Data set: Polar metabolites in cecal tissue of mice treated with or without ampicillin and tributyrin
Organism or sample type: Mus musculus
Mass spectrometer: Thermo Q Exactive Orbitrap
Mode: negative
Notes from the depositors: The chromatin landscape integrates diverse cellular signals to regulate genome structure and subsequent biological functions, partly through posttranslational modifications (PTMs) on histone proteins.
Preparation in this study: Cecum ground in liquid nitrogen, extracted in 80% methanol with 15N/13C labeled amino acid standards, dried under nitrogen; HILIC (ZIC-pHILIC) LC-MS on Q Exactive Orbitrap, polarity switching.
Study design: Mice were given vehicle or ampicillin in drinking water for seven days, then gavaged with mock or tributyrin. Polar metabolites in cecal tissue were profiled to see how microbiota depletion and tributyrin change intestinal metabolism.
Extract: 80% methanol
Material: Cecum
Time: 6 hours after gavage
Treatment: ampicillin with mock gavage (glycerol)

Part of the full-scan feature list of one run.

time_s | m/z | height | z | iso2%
733 | 299.098 | 1.5e5 | - | -
733 | 170.997 | 9.3e4 | - | -
733 | 189.004 | 8.3e4 | - | -
733 | 253.093 | 8.2e4 | - | -
733 | 129.014 | 7.3e4 | - | -
733 | 295.103 | 7.0e4 | - | -
733 | 366.113 | 4.9e4 | - | -
733 | 587.235 | 1.1e5 | 1 | 8
733 | 443.158 | 7.1e4 | 1 | -
737 | 93.046 | 1.2e5 | - | -
737 | 244.067 | 1.0e5 | - | -
739 | 215.067 | 1.1e5 | 1 | -
739 | 102.056 | 1.1e5 | - | -
741 | 158.046 | 4.2e5 | 1 | -
741 | 305.070 | 3.6e5 | 1 | 5
741 | 331.125 | 2.3e5 | - | -
741 | 117.056 | 5.1e4 | - | -
743 | 131.035 | 1.6e5 | - | -
743 | 128.960 | 1.6e5 | - | -
743 | 72.993 | 1.5e5 | - | -
743 | 307.084 | 5.7e4 | - | -
745 | 341.072 | 1.7e5 | 1 | -
745 | 233.078 | 9.7e4 | - | -
745 | 226.966 | 7.7e4 | - | -
745 | 454.194 | 6.0e4 | 1 | -
749 | 173.093 | 2.8e5 | 1 | -
749 | 122.025 | 1.4e5 | - | -
749 | 127.015 | 8.8e4 | - | -
749 | 241.108 | 8.6e4 | - | -
750 | 182.046 | 2.8e5 | 1 | -
750 | 173.057 | 1.5e5 | - | -
752 | 72.993 | 1.4e5 | - | -
752 | 123.902 | 1.2e5 | - | -
752 | 114.936 | 7.8e4 | - | -
752 | 89.941 | 6.0e4 | - | -
754 | 171.078 | 6.2e4 | - | -
756 | 243.124 | 7.4e4 | - | -
758 | 81.046 | 6.1e4 | - | -
758 | 249.007 | 5.7e4 | - | -
759 | 595.131 | 6.0e4 | 1 | 8
760 | 197.012 | 1.5e5 | - | -
760 | 217.108 | 9.9e4 | - | -
762 | 172.098 | 1.2e5 | - | -
762 | 220.983 | 5.8e4 | - | -
762 | 345.023 | 5.5e4 | - | -
764 | 106.041 | 4.2e5 | - | -
764 | 72.993 | 1.5e5 | - | -
764 | 107.036 | 9.2e4 | - | -
766 | 163.061 | 2.3e5 | - | -
766 | 638.162 | 1.9e5 | 1 | 7
768 | 187.097 | 3.6e5 | 1 | -
768 | 187.036 | 2.4e5 | 1 | -
768 | 206.082 | 2.1e5 | - | -
768 | 447.115 | 1.6e5 | - | -
770 | 59.014 | 2.4e5 | - | -
770 | 247.119 | 5.0e4 | - | -
770 | 563.141 | 1.5e5 | 1 | 7
770 | 514.262 | 5.1e4 | 1 | -
772 | 132.030 | 2.1e5 | - | -
772 | 84.009 | 2.0e5 | - | -
772 | 222.041 | 9.9e4 | - | -
772 | 466.204 | 8.3e4 | 1 | 4
774 | 274.177 | 1.4e5 | 1 | -
774 | 420.145 | 9.6e4 | 1 | -
774 | 565.120 | 9.8e4 | 1 | 7
776 | 219.051 | 2.8e5 | 1 | -
776 | 205.083 | 9.1e4 | - | -
776 | 535.110 | 2.6e5 | 1 | -
776 | 448.194 | 6.8e4 | 1 | 4
776 | 627.194 | 5.6e4 | 1 | -
777 | 191.056 | 2.8e5 | - | -
777 | 383.114 | 6.7e4 | - | -
777 | 367.105 | 6.0e4 | - | -
778 | 816.307 | 2.2e5 | 1 | 8
778 | 472.150 | 1.5e5 | 1 | 3
778 | 832.303 | 5.7e4 | 1 | 7
779 | 177.040 | 4.4e5 | 1 | -
779 | 150.049 | 1.4e5 | - | -
779 | 201.088 | 6.0e4 | - | -
781 | 155.002 | 1.5e5 | - | -
781 | 239.092 | 1.2e5 | - | -
781 | 132.067 | 9.8e4 | - | -
781 | 175.072 | 8.3e4 | - | -
783 | 171.006 | 4.4e5 | - | -
783 | 164.039 | 2.8e5 | - | -
783 | 226.049 | 1.3e5 | - | -
783 | 78.959 | 1.3e5 | - | -
783 | 318.096 | 1.1e5 | - | -
783 | 644.268 | 3.9e5 | 1 | 6
783 | 690.274 | 5.7e4 | 1 | 7
785 | 145.062 | 1.5e5 | - | -
785 | 230.020 | 1.0e5 | - | -
785 | 189.040 | 8.5e4 | - | -
785 | 256.095 | 8.0e4 | - | -
785 | 197.022 | 6.6e4 | - | -
785 | 211.083 | 5.7e4 | - | -
787 | 245.043 | 1.0e5 | - | -
787 | 251.077 | 6.1e4 | - | -
787 | 148.044 | 5.7e4 | - | -
787 | 213.017 | 5.1e4 | - | -
787 | 775.338 | 2.2e5 | 1 | 9
788 | 212.023 | 7.0e4 | - | -
788 | 304.078 | 6.1e4 | - | -
788 | 227.023 | 5.8e4 | - | -
788 | 175.061 | 4.9e4 | - | -
789 | 518.235 | 8.0e4 | 1 | 4
789 | 485.185 | 7.7e4 | - | -
790 | 228.081 | 3.1e5 | - | -
790 | 117.019 | 2.2e5 | - | -
790 | 131.059 | 1.8e5 | - | -
790 | 169.008 | 8.7e4 | - | -
790 | 88.067 | 8.6e4 | - | -
790 | 190.072 | 7.6e4 | - | -
791 | 649.305 | 1.7e5 | 1 | 6
791 | 780.374 | 6.2e4 | 1 | 9
792 | 72.993 | 2.4e5 | - | -
792 | 98.007 | 1.5e5 | - | -
792 | 89.038 | 1.4e5 | - | -
792 | 97.028 | 7.0e4 | - | -
792 | 160.062 | 6.4e4 | - | -
794 | 72.992 | 2.0e5 | - | -
794 | 261.131 | 1.3e5 | - | -
794 | 88.067 | 7.1e4 | - | -
794 | 326.091 | 6.4e4 | - | -
794 | 309.046 | 5.5e4 | - | -
794 | 440.178 | 7.9e4 | 1 | 4
794 | 485.152 | 6.0e4 | 1 | -
794 | 785.410 | 5.6e4 | 1 | 8
794 | 445.078 | 5.2e4 | 1 | -
796 | 111.009 | 3.0e5 | - | -
796 | 348.087 | 2.9e5 | 1 | -
796 | 139.984 | 1.4e5 | - | -
796 | 323.079 | 1.4e5 | - | -
796 | 311.098 | 8.9e4 | - | -
796 | 244.094 | 6.0e4 | - | -
796 | 654.341 | 8.9e4 | 1 | 6
796 | 442.168 | 4.9e4 | 1 | -
798 | 283.113 | 1.5e5 | - | -
798 | 110.036 | 7.4e4 | - | -
798 | 299.087 | 7.1e4 | - | -
798 | 319.060 | 5.3e4 | - | -
798 | 279.053 | 5.2e4 | - | -
800 | 200.056 | 2.8e5 | 1 | -
800 | 198.050 | 1.3e5 | - | -
800 | 170.997 | 1.3e5 | - | -
800 | 327.057 | 1.3e5 | - | -
800 | 73.029 | 1.1e5 | - | -
800 | 300.039 | 8.9e4 | - | -
800 | 87.045 | 5.3e4 | - | -
800 | 252.066 | 5.3e4 | - | -
800 | 88.988 | 5.0e4 | - | -
800 | 472.179 | 5.8e4 | 1 | -
802 | 206.031 | 4.0e5 | 1 | -
802 | 88.004 | 2.4e5 | - | -
802 | 205.035 | 2.4e5 | - | -
802 | 143.035 | 1.5e5 | - | -
802 | 167.013 | 1.3e5 | - | -
802 | 137.987 | 1.3e5 | - | -
802 | 313.056 | 1.3e5 | - | -
802 | 130.014 | 1.0e5 | - | -
802 | 60.009 | 9.5e4 | - | -
802 | 189.088 | 6.8e4 | - | -
802 | 243.062 | 6.2e4 | - | -
802 | 211.039 | 5.5e4 | - | -
802 | 228.064 | 4.9e4 | - | -
802 | 569.115 | 1.2e5 | 1 | 7
802 | 482.116 | 7.8e4 | 1 | 5
804 | 209.030 | 3.7e5 | - | -
804 | 310.078 | 3.7e5 | 1 | -
804 | 82.041 | 3.0e5 | - | -
804 | 292.067 | 2.6e5 | - | -
804 | 130.023 | 2.3e5 | - | -
804 | 245.114 | 2.0e5 | 1 | -
804 | 200.068 | 1.4e5 | - | -
804 | 174.012 | 1.3e5 | 1 | -
804 | 175.072 | 1.2e5 | - | -
804 | 298.114 | 9.5e4 | - | -
804 | 271.102 | 7.9e4 | - | -
804 | 283.068 | 7.2e4 | - | -
804 | 94.981 | 6.9e4 | - | -
804 | 159.041 | 6.4e4 | - | -
804 | 162.041 | 6.2e4 | - | -
804 | 144.030 | 6.0e4 | - | -
804 | 193.024 | 5.9e4 | - | -
804 | 309.094 | 5.7e4 | - | -
806 | 57.034 | 4.7e5 | - | -
806 | 59.014 | 4.7e5 | - | -
806 | 111.009 | 4.7e5 | - | -
806 | 213.976 | 2.6e5 | 2 | -
806 | 254.015 | 1.9e5 | - | -
806 | 94.030 | 1.6e5 | - | -
806 | 133.014 | 1.3e5 | - | -
806 | 294.993 | 8.9e4 | - | -
806 | 86.025 | 7.9e4 | - | -
806 | 236.005 | 6.4e4 | - | -
806 | 127.999 | 6.1e4 | - | -
806 | 119.048 | 6.0e4 | - | -
806 | 218.030 | 5.6e4 | - | -
806 | 144.006 | 5.2e4 | - | -
806 | 665.173 | 2.5e5 | 1 | 7
